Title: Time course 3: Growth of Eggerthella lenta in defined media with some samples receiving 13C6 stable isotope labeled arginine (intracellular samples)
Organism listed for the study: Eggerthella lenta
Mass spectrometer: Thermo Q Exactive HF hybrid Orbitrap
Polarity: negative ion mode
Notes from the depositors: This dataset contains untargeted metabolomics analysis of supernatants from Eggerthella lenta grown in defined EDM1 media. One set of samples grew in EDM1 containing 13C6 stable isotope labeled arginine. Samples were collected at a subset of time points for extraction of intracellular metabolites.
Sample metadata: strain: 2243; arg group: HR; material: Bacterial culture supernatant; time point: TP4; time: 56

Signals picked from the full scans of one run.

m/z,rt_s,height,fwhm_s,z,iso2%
215.8769,481,5.5e4,16,-,-
100.9359,481,4.8e4,4,-,-
144.8910,481,4.3e4,8,-,-
187.1089,481,1.8e4,4,-,-
100.9385,481,1.8e4,4,-,-
146.9323,481,1.7e4,22,-,-
290.0623,481,1.6e4,3,-,-
135.0107,481,1.5e4,17,-,-
386.8418,481,1.5e4,17,-,-
238.8703,481,1.4e4,13,-,-
121.0295,482,4.9e4,57,-,-
207.9313,482,2.9e4,26,1,-
233.9709,482,2.4e4,4,-,-
225.8976,482,1.5e4,24,-,-
403.8788,482,1.4e4,20,-,-
154.9657,483,1.7e5,3,-,-
144.8920,483,3.4e4,21,-,-
143.9156,483,1.9e4,11,-,-
189.9317,483,1.5e4,27,-,-
171.9107,483,1.5e4,20,-,-
161.9138,483,4.6e4,15,-,-
180.8997,483,3.9e4,22,-,-
146.9342,483,1.9e4,9,-,-
264.8823,483,1.8e4,18,-,-
170.8710,484,1.6e4,20,-,-
219.8456,484,1.5e4,16,-,-
317.8306,485,1.4e4,9,-,-
89.0245,487,1.6e5,3,-,-
115.9443,487,7.6e4,9,-,-
201.9063,487,7.0e4,22,-,-
144.9566,487,3.4e4,10,-,-
121.9441,487,3.2e4,22,-,-
257.8195,487,2.4e4,10,-,-
113.0081,487,2.0e4,12,-,-
174.8873,487,1.9e4,22,-,-
146.9982,487,1.9e4,23,-,-
147.9631,487,1.4e4,5,-,-
134.8652,487,5.2e4,25,-,-
207.9187,487,3.7e4,17,-,-
315.8337,487,2.4e4,12,-,-
